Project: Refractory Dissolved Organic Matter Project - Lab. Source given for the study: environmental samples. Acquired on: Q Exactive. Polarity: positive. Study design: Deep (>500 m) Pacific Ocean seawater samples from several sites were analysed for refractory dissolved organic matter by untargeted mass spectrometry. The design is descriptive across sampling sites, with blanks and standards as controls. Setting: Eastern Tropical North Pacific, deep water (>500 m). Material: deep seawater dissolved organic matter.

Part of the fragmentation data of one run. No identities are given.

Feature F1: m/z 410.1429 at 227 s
ProductMz = 64.041, 94.054, 109.112, 125.879, 179.133, 203.214, 223.250, 283.887, 290.141, 350.198
I = 59, 71, 100, 72, 66, 69, 62, 61, 63, 87

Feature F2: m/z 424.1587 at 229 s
ProductMz = 55.931, 55.982, 73.045, 86.013, 98.994, 194.929, 217.811, 235.184
I = 68, 70, 82, 85, 75, 80, 87, 100

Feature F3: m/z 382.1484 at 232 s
ProductMz = 276.160, 290.105, 304.120, 308.113, 322.130, 323.129, 323.164, 332.116, 336.111, 336.146, 336.180, 350.120, 350.158, 351.159, 364.136, 364.181, 364.214, 382.149
I = 8, 15, 20, 8, 23, 14, 12, 12, 12, 15, 9, 35, 10, 18, 36, 28, 12, 100

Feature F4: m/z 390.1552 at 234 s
ProductMz = 303.171, 313.122, 317.115, 317.152, 329.153, 331.129, 331.168, 341.113, 345.144, 345.184, 346.131, 349.141, 359.124, 359.164, 363.158, 373.138, 373.175, 374.164
I = 20, 17, 21, 32, 23, 62, 30, 17, 38, 22, 22, 24, 78, 100, 21, 74, 67, 19

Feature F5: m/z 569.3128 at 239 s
ProductMz = 153.055, 179.070, 181.086, 187.075, 206.150, 221.080, 253.119, 301.111, 339.118, 391.153, 393.170, 477.194, 491.163, 509.178, 533.183, 537.198, 551.234, 569.319
I = 4, 4, 3, 4, 3, 4, 3, 4, 3, 3, 4, 4, 3, 3, 3, 3, 11, 100

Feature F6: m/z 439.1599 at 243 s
ProductMz = 59.941, 62.890, 66.053, 71.016, 104.011, 159.934, 169.986, 401.316, 403.322, 407.090, 407.184, 424.987, 439.159
I = 5, 5, 6, 6, 5, 7, 6, 8, 6, 5, 13, 6, 100

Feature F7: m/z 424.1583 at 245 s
ProductMz = 51.067, 109.069, 117.071, 120.082, 130.159, 170.895, 175.906, 230.258, 258.249, 324.119, 332.862, 345.101, 350.882, 353.903, 389.273, 393.203, 407.472
I = 94, 82, 80, 75, 79, 81, 80, 84, 80, 88, 80, 88, 90, 95, 83, 90, 100

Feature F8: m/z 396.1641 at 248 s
ProductMz = 73.902, 85.942, 125.932, 137.026, 139.858, 149.937, 217.201, 257.201, 269.079, 305.114, 307.291, 320.156, 323.127, 323.163, 372.260, 378.147, 379.155, 379.191
I = 45, 43, 44, 47, 46, 46, 43, 42, 47, 52, 44, 42, 52, 44, 42, 86, 100, 73

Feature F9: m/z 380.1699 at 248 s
ProductMz = 51.988, 59.050, 119.028, 131.063, 163.983, 210.111, 248.813, 255.845, 306.169, 321.146, 349.142, 349.184, 351.102, 363.157, 380.175
I = 20, 15, 18, 17, 17, 15, 15, 15, 19, 20, 26, 36, 14, 48, 100

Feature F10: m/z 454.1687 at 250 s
ProductMz = 56.034, 61.923, 95.907, 112.895, 152.026, 238.987, 360.078, 431.251, 442.542
I = 75, 71, 73, 79, 92, 88, 100, 89, 84

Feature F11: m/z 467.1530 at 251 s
ProductMz = 75.961, 90.865, 138.992, 177.877, 230.173, 292.049, 386.910, 396.889, 423.119, 467.149
I = 8, 7, 7, 8, 8, 8, 8, 8, 8, 100

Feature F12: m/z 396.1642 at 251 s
ProductMz = 92.857, 98.051, 123.140, 156.147, 169.970, 184.095, 224.789, 225.237, 269.151, 308.148, 337.144, 337.183, 351.158, 365.132, 365.175, 372.870, 379.187
I = 24, 32, 26, 25, 25, 32, 26, 28, 26, 42, 80, 30, 46, 60, 60, 28, 100

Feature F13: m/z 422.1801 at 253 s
ProductMz = 259.095, 303.124, 317.137, 319.163, 327.086, 331.125, 345.141, 349.139, 363.152, 373.139, 377.167, 379.137, 381.164, 391.108, 391.149, 391.188, 405.120, 405.165
I = 23, 26, 25, 23, 22, 31, 35, 39, 53, 43, 28, 28, 21, 31, 100, 27, 34, 63

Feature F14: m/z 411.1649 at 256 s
ProductMz = 165.011, 188.039, 213.201, 217.925, 295.240, 330.356, 343.693, 411.161
I = 10, 10, 11, 10, 11, 11, 11, 100

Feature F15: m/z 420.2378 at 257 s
ProductMz = 210.952, 233.954, 248.763, 265.989, 279.301, 314.105, 342.098, 342.137, 346.134, 356.114, 360.146, 374.124, 374.165, 384.145, 388.104, 388.146, 402.156, 420.240
I = 1, 1, 1, 1, 1, 2, 2, 2, 1, 1, 2, 1, 2, 1, 1, 3, 4, 100

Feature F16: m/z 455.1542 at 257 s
ProductMz = 105.042, 136.160, 139.036, 243.971, 267.079, 329.737, 333.043, 414.969, 418.852
I = 94, 100, 90, 85, 89, 89, 88, 97, 88

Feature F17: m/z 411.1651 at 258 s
ProductMz = 85.867, 102.002, 163.911, 411.160
I = 11, 10, 11, 100

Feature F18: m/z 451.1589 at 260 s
ProductMz = 106.847, 156.887, 201.067, 207.913, 208.171, 271.907, 313.107, 331.117, 345.098, 359.120, 366.256, 373.134, 401.128, 405.162, 419.092, 419.144, 433.157, 451.163
I = 3, 3, 3, 3, 3, 3, 4, 5, 3, 3, 3, 7, 5, 3, 3, 9, 7, 100

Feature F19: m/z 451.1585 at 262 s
ProductMz = 273.110, 299.127, 327.125, 331.120, 341.109, 355.119, 373.139, 377.132, 387.153, 391.148, 401.132, 405.162, 407.131, 419.140, 419.184, 433.154, 433.201, 451.163
I = 2, 3, 3, 3, 2, 3, 6, 5, 4, 6, 4, 4, 3, 9, 4, 8, 5, 100

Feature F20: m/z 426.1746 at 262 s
ProductMz = 73.072, 73.998, 74.946, 83.087, 131.933, 186.896, 223.250, 243.048, 245.025, 366.155, 390.230
I = 65, 58, 56, 60, 68, 68, 60, 88, 62, 100, 72

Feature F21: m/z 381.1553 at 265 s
ProductMz = 73.942, 130.031, 166.842, 349.091, 349.142, 349.177, 363.160, 363.193, 381.156
I = 4, 3, 4, 7, 8, 7, 5, 9, 100

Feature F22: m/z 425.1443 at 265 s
ProductMz = 61.925, 106.962, 117.072, 119.879, 124.989, 143.828, 164.844, 183.066, 218.873, 246.109, 297.800, 381.148, 385.296, 393.127, 407.186, 418.822
I = 59, 60, 65, 54, 60, 73, 58, 62, 60, 56, 71, 100, 57, 72, 88, 58

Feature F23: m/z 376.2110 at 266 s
ProductMz = 206.117, 332.224, 358.202, 376.214
I = 1, 1, 2, 100

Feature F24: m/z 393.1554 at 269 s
ProductMz = 283.133, 287.095, 287.128, 295.246, 313.258, 315.131, 319.129, 329.147, 333.102, 333.145, 347.158, 361.141, 361.179, 365.174, 375.152, 375.194, 376.180, 393.159
I = 2, 2, 3, 3, 3, 4, 4, 3, 3, 11, 3, 16, 7, 3, 8, 6, 3, 100

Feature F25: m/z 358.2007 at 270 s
ProductMz = 148.112, 257.116, 326.174, 358.203
I = 18, 1, 1, 100

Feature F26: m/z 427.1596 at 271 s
ProductMz = 93.103, 125.061, 174.035, 196.016, 245.025, 380.656
I = 62, 62, 65, 76, 68, 100

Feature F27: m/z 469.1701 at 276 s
ProductMz = 139.852, 146.863, 241.300, 299.729, 331.882, 408.484, 433.421, 456.144, 458.066, 469.164
I = 15, 9, 9, 9, 10, 9, 11, 10, 9, 100

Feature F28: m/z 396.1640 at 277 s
ProductMz = 63.015, 72.086, 124.942, 141.980, 149.992, 152.846, 173.148, 243.296, 303.842, 308.094, 319.132, 323.128, 335.149, 337.143, 337.179, 365.141, 369.140, 379.154
I = 34, 34, 34, 33, 34, 34, 35, 33, 35, 39, 37, 64, 43, 83, 37, 100, 68, 68

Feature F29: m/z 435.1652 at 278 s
ProductMz = 55.997, 69.891, 137.945, 160.895, 179.227, 279.261, 322.248, 343.125, 375.154, 385.133, 391.136, 402.266, 403.104, 403.146, 403.187, 417.163, 432.989, 435.171
I = 1, 1, 1, 1, 1, 2, 2, 2, 2, 1, 2, 1, 1, 4, 4, 3, 1, 100

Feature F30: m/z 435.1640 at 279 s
ProductMz = 77.021, 104.906, 155.166, 165.045, 197.840, 216.961, 263.846, 375.108, 375.157, 391.137, 391.177, 403.149, 403.189, 417.161
I = 23, 29, 31, 26, 26, 28, 26, 68, 69, 53, 50, 98, 75, 100

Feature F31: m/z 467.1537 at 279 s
ProductMz = 51.905, 56.036, 65.097, 91.890, 108.879, 119.100, 145.969, 168.851, 192.211, 211.148, 257.017, 281.178, 300.236, 304.189, 343.126, 350.021, 449.140, 457.413
I = 100, 51, 54, 86, 51, 52, 52, 53, 55, 63, 60, 57, 50, 54, 98, 91, 81, 53

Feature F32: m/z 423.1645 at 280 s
ProductMz = 230.159, 232.162, 259.135, 321.139, 327.124, 331.125, 345.098, 345.140, 346.131, 349.140, 359.118, 363.156, 373.139, 377.172, 391.148, 391.189, 405.123, 405.163
I = 16, 15, 15, 15, 19, 19, 18, 42, 19, 46, 20, 49, 33, 44, 100, 33, 18, 57

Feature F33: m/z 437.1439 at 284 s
ProductMz = 154.811, 181.228, 197.833, 199.052, 281.733, 345.146, 363.119, 372.384, 375.139, 377.128, 377.173, 387.153, 391.143, 393.153, 405.119, 405.164, 419.131, 419.181
I = 27, 23, 33, 25, 24, 34, 25, 24, 85, 25, 33, 36, 24, 58, 42, 72, 100, 59

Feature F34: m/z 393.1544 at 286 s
ProductMz = 201.090, 215.107, 253.123, 259.096, 287.127, 301.110, 301.146, 305.143, 315.124, 333.145, 343.127, 347.155, 361.138, 361.177, 365.137, 375.151, 375.196, 393.156
I = 3, 2, 2, 3, 4, 4, 3, 2, 4, 9, 4, 3, 13, 7, 3, 6, 4, 100

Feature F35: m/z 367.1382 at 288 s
ProductMz = 201.091, 243.100, 245.117, 261.108, 271.097, 279.137, 289.103, 293.117, 293.150, 303.127, 307.131, 307.168, 321.144, 335.126, 335.163, 339.126, 349.131, 349.182
I = 32, 38, 33, 50, 36, 30, 67, 44, 59, 49, 88, 44, 49, 87, 100, 30, 55, 41

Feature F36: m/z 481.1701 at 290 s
ProductMz = 67.037, 69.973, 83.034, 94.094, 101.098, 108.029, 242.954, 245.120, 261.130, 325.145, 431.141, 449.152, 463.171, 463.217, 481.169
I = 2, 2, 2, 3, 2, 2, 2, 2, 2, 2, 3, 4, 4, 4, 100

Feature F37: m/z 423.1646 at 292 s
ProductMz = 253.088, 257.118, 285.111, 317.144, 324.926, 327.124, 331.122, 345.101, 345.140, 349.140, 363.151, 373.135, 373.176, 379.139, 391.104, 391.150, 391.188, 405.158
I = 29, 29, 23, 38, 28, 29, 29, 23, 43, 28, 40, 38, 23, 38, 35, 100, 28, 69

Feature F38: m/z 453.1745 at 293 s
ProductMz = 54.944, 82.078, 89.118, 109.052, 168.978, 201.838, 208.161, 214.230, 248.008, 313.911, 332.182, 379.192, 393.168, 409.150, 421.110, 421.199, 434.945, 435.125
I = 40, 57, 49, 53, 51, 57, 50, 51, 52, 58, 49, 60, 75, 84, 96, 100, 49, 67

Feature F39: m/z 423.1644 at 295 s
ProductMz = 215.107, 285.111, 299.126, 303.125, 317.142, 327.123, 331.122, 345.136, 349.138, 359.124, 363.153, 377.170, 379.140, 391.147, 405.161, 405.208, 407.997, 423.169
I = 4, 4, 4, 5, 6, 4, 5, 5, 5, 4, 9, 5, 5, 12, 7, 3, 4, 100

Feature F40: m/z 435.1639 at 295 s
ProductMz = 83.095, 197.958, 263.934, 275.129, 357.139, 373.167, 375.109, 375.153, 385.140, 391.136, 391.177, 403.151, 403.191, 404.090, 417.115, 417.163, 432.745, 435.169
I = 1, 1, 1, 1, 1, 1, 2, 2, 1, 3, 1, 3, 1, 1, 2, 2, 1, 100

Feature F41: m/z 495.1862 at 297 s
ProductMz = 55.016, 55.020, 59.948, 75.021, 79.884, 89.029, 112.982, 120.072, 168.049, 235.203, 422.218, 447.213
I = 100, 89, 34, 37, 42, 37, 36, 35, 36, 38, 42, 37

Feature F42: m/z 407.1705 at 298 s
ProductMz = 287.129, 315.128, 329.140, 333.141, 343.156, 347.121, 347.162, 357.142, 361.169, 363.143, 371.152, 375.112, 375.156, 375.192, 389.123, 389.165, 389.210, 407.173
I = 3, 5, 5, 6, 3, 7, 6, 4, 4, 4, 3, 4, 15, 4, 4, 11, 3, 100

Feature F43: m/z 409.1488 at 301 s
ProductMz = 54.967, 84.121, 91.055, 104.990, 116.943, 126.101, 218.941, 219.947, 276.075, 347.190, 347.694, 365.120, 377.126, 409.145
I = 2, 2, 2, 2, 2, 2, 2, 2, 2, 2, 2, 3, 2, 100

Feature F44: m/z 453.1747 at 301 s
ProductMz = 119.936, 152.023, 168.117, 191.997, 206.251, 221.980, 272.768, 307.005, 317.066, 410.768, 417.118, 435.125
I = 60, 65, 62, 67, 69, 70, 67, 64, 63, 65, 59, 100

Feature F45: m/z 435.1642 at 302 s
ProductMz = 93.923, 144.898, 159.064, 343.129, 373.161, 375.152, 375.193, 391.137, 391.176, 392.171, 403.101, 403.147, 403.186, 417.114, 417.158, 417.204, 430.021, 435.168
I = 1, 1, 1, 1, 1, 3, 1, 2, 1, 1, 1, 2, 2, 1, 2, 1, 1, 100

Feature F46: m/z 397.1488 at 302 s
ProductMz = 259.096, 273.109, 291.138, 295.134, 301.109, 305.153, 309.115, 319.134, 323.128, 323.164, 337.142, 351.163, 365.141, 365.182, 369.176, 379.153, 379.198, 397.150
I = 6, 8, 7, 7, 6, 6, 6, 7, 12, 8, 18, 8, 16, 9, 6, 13, 9, 100

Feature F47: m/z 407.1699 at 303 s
ProductMz = 257.116, 269.117, 283.131, 287.130, 301.143, 315.126, 329.104, 329.140, 333.142, 347.112, 347.158, 361.166, 363.140, 375.109, 375.153, 375.193, 389.124, 389.166
I = 23, 24, 24, 24, 32, 27, 24, 36, 29, 33, 48, 23, 48, 38, 100, 27, 28, 46

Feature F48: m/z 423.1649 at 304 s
ProductMz = 243.103, 257.119, 285.076, 285.112, 289.110, 299.131, 317.135, 327.121, 331.123, 345.134, 359.153, 361.161, 363.152, 373.136, 379.136, 391.151, 405.161, 423.169
I = 3, 4, 2, 2, 3, 4, 3, 5, 5, 4, 2, 2, 6, 4, 5, 8, 4, 100

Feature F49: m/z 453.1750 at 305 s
ProductMz = 114.091, 136.125, 155.948, 259.099, 271.094, 281.935, 329.139, 333.136, 333.271, 347.148, 361.141, 375.146, 379.147, 389.811, 391.175, 409.189, 421.162, 453.181
I = 3, 3, 3, 3, 3, 3, 4, 3, 7, 4, 5, 5, 3, 11, 3, 3, 6, 100

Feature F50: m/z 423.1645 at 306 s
ProductMz = 210.116, 283.132, 285.115, 303.123, 327.125, 345.138, 349.139, 361.164, 363.156, 373.134, 373.176, 377.166, 387.146, 391.101, 391.145, 391.191, 405.163, 423.167
I = 3, 3, 5, 4, 3, 3, 4, 3, 9, 3, 4, 5, 3, 3, 8, 4, 7, 100

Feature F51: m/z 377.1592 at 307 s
ProductMz = 253.122, 257.117, 271.094, 271.133, 281.118, 285.110, 285.148, 289.143, 299.130, 303.128, 313.145, 317.110, 317.147, 331.157, 341.140, 345.143, 359.157, 377.161
I = 4, 4, 4, 6, 3, 4, 4, 4, 7, 5, 6, 4, 10, 6, 4, 10, 9, 100

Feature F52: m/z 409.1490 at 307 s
ProductMz = 67.954, 94.967, 127.123, 163.007, 181.151, 262.911, 287.234, 311.099, 313.144, 327.157, 331.118, 344.882, 349.144, 367.150, 377.125, 377.172, 391.140, 409.144
I = 1, 2, 2, 1, 2, 2, 1, 2, 2, 2, 3, 2, 2, 2, 3, 3, 3, 100

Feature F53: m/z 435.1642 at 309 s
ProductMz = 86.114, 202.202, 211.809, 264.984, 320.365, 361.087, 361.178, 373.125, 375.152, 375.195, 389.163, 391.137, 403.100, 403.145, 403.187, 417.151, 417.197, 435.168
I = 1, 1, 1, 1, 1, 1, 1, 2, 2, 1, 1, 3, 2, 3, 2, 2, 2, 100

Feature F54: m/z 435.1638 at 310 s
ProductMz = 82.043, 182.843, 271.239, 311.130, 357.140, 359.112, 361.140, 373.166, 375.154, 379.675, 391.136, 391.181, 403.148, 403.189, 407.180, 417.161, 417.207, 435.167
I = 1, 1, 1, 1, 1, 1, 1, 1, 2, 1, 1, 1, 2, 2, 1, 3, 1, 100

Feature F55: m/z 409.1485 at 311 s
ProductMz = 87.035, 88.016, 92.968, 125.935, 142.966, 156.172, 182.153, 203.127, 213.125, 261.109, 273.155, 335.160, 345.140, 349.137, 358.148, 377.126, 391.139, 409.144
I = 1, 1, 1, 1, 1, 1, 1, 1, 1, 2, 1, 2, 1, 3, 1, 3, 2, 100

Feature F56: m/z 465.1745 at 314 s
ProductMz = 53.949, 58.060, 110.915, 115.075, 170.936, 250.869, 285.155, 359.950, 391.155, 403.175, 405.166, 411.188, 421.145, 421.187, 433.198, 447.169, 465.181
I = 1, 1, 1, 1, 1, 1, 1, 1, 1, 2, 2, 1, 2, 2, 2, 3, 100

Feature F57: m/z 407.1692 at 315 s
ProductMz = 201.091, 273.112, 315.128, 319.123, 329.143, 333.146, 345.135, 347.118, 347.161, 357.139, 361.176, 363.144, 375.113, 375.156, 389.125, 389.166, 389.213, 407.174
I = 2, 2, 2, 2, 4, 2, 2, 3, 5, 4, 3, 3, 2, 10, 2, 5, 3, 100

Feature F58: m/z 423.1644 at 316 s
ProductMz = 203.070, 243.103, 273.113, 299.127, 313.145, 317.139, 345.134, 349.131, 359.153, 361.163, 363.154, 377.162, 379.135, 379.174, 391.104, 391.145, 405.154, 423.167
I = 2, 2, 2, 2, 3, 3, 5, 2, 2, 3, 3, 4, 3, 2, 2, 4, 5, 100

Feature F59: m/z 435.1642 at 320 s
ProductMz = 71.101, 141.140, 146.843, 196.017, 203.109, 313.097, 335.121, 343.128, 359.149, 361.130, 373.123, 373.163, 375.157, 391.136, 391.175, 403.146, 417.159, 435.166
I = 1, 1, 1, 1, 1, 1, 1, 1, 1, 1, 1, 1, 2, 2, 2, 2, 2, 100

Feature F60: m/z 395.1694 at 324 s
ProductMz = 243.101, 257.117, 261.109, 271.132, 275.126, 285.112, 289.142, 299.129, 303.126, 317.105, 317.141, 321.145, 335.161, 345.136, 363.102, 363.157, 377.164, 395.174
I = 12, 19, 12, 14, 15, 12, 14, 20, 12, 14, 25, 15, 18, 17, 15, 26, 19, 100

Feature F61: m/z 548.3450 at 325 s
ProductMz = 60.908, 68.069, 87.006, 89.059, 121.064, 133.085, 190.105, 197.825, 282.170, 353.107, 463.277, 476.139, 503.947, 516.191
I = 77, 42, 41, 100, 50, 70, 51, 47, 47, 47, 44, 45, 47, 54

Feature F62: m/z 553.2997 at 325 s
ProductMz = 552.189, 552.297, 553.186, 553.299
I = 3, 2, 11, 100

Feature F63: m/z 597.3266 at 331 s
ProductMz = 59.957, 97.006, 100.105, 109.959, 123.080, 133.102, 203.211, 231.100, 232.830, 288.793, 293.315, 339.154, 402.228, 410.915, 437.175, 579.200, 593.754, 597.326
I = 1, 1, 1, 1, 1, 1, 1, 1, 1, 1, 1, 1, 1, 1, 1, 1, 1, 100

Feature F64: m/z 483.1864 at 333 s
ProductMz = 60.081, 78.958, 87.971, 104.929, 107.084, 114.892, 129.834, 138.075, 159.184, 199.227, 204.089, 241.065, 372.102, 403.052, 439.155, 451.164
I = 42, 49, 48, 50, 47, 51, 48, 61, 47, 50, 51, 59, 42, 67, 100, 50

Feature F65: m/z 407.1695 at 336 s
ProductMz = 59.063, 86.054, 87.888, 98.097, 113.966, 139.056, 165.090, 273.111, 284.030, 347.155, 361.176, 363.143, 363.180, 375.152, 375.195, 389.162, 390.156, 407.172
I = 1, 1, 1, 1, 1, 2, 1, 2, 1, 4, 2, 4, 1, 4, 1, 4, 1, 100

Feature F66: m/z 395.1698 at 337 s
ProductMz = 243.101, 257.117, 271.133, 275.089, 275.125, 285.113, 289.104, 289.143, 299.128, 303.125, 317.104, 317.140, 335.152, 345.135, 349.167, 363.154, 377.158, 395.172
I = 14, 16, 19, 13, 13, 15, 12, 18, 19, 13, 14, 29, 18, 18, 13, 24, 18, 100

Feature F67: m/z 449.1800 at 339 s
ProductMz = 311.130, 329.138, 339.126, 339.160, 353.141, 357.136, 371.156, 375.150, 387.180, 389.124, 389.166, 399.150, 405.152, 405.193, 417.119, 417.163, 431.133, 431.176
I = 34, 33, 33, 32, 35, 44, 43, 44, 35, 32, 80, 32, 66, 64, 51, 100, 51, 89

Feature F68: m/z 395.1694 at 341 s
ProductMz = 229.122, 243.101, 257.117, 271.133, 275.126, 285.112, 289.143, 299.129, 303.125, 317.104, 317.140, 335.113, 335.155, 345.137, 349.168, 363.150, 377.161, 395.173
I = 13, 12, 17, 16, 19, 17, 17, 17, 19, 13, 28, 12, 17, 16, 14, 21, 22, 100

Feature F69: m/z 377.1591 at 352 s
ProductMz = 229.121, 239.106, 243.101, 253.122, 257.117, 271.133, 285.113, 285.147, 299.128, 303.125, 313.144, 317.106, 317.140, 327.124, 331.156, 345.137, 359.152, 377.161
I = 7, 8, 8, 6, 13, 13, 11, 8, 17, 9, 8, 7, 20, 8, 14, 13, 13, 100

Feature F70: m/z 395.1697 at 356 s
ProductMz = 215.106, 229.121, 243.101, 257.117, 271.132, 275.126, 285.111, 289.142, 299.126, 303.122, 317.138, 321.133, 331.153, 335.150, 345.132, 363.147, 377.162, 395.172
I = 15, 15, 18, 21, 23, 19, 20, 22, 28, 23, 34, 16, 15, 22, 18, 26, 17, 100

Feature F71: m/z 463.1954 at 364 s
ProductMz = 297.148, 307.135, 325.143, 339.159, 357.133, 357.169, 401.154, 401.194, 403.139, 403.183, 413.160, 419.164, 419.207, 431.126, 431.177, 445.145, 445.188, 463.198
I = 2, 2, 2, 2, 2, 2, 2, 2, 3, 2, 2, 4, 2, 5, 3, 3, 4, 100

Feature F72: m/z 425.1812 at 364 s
ProductMz = 243.100, 259.131, 269.116, 273.111, 287.126, 297.109, 301.106, 301.142, 315.121, 329.136, 333.137, 347.152, 351.159, 365.134, 365.170, 381.150, 407.188, 425.183
I = 10, 12, 10, 11, 15, 12, 12, 10, 17, 15, 11, 14, 13, 10, 20, 12, 15, 100

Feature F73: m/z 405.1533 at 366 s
ProductMz = 257.117, 271.132, 281.116, 285.111, 299.127, 299.163, 313.113, 313.144, 327.123, 327.159, 345.135, 345.171, 359.182, 373.125, 373.167, 387.138, 387.181, 405.149
I = 5, 5, 5, 6, 8, 5, 6, 6, 8, 10, 10, 7, 5, 8, 6, 6, 7, 100

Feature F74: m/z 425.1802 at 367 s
ProductMz = 229.085, 255.100, 273.111, 287.092, 287.129, 301.143, 305.140, 315.123, 329.137, 333.134, 347.150, 351.147, 365.171, 375.147, 379.149, 393.173, 407.184, 425.183
I = 10, 11, 12, 9, 17, 12, 14, 16, 13, 14, 16, 11, 20, 12, 11, 11, 11, 100
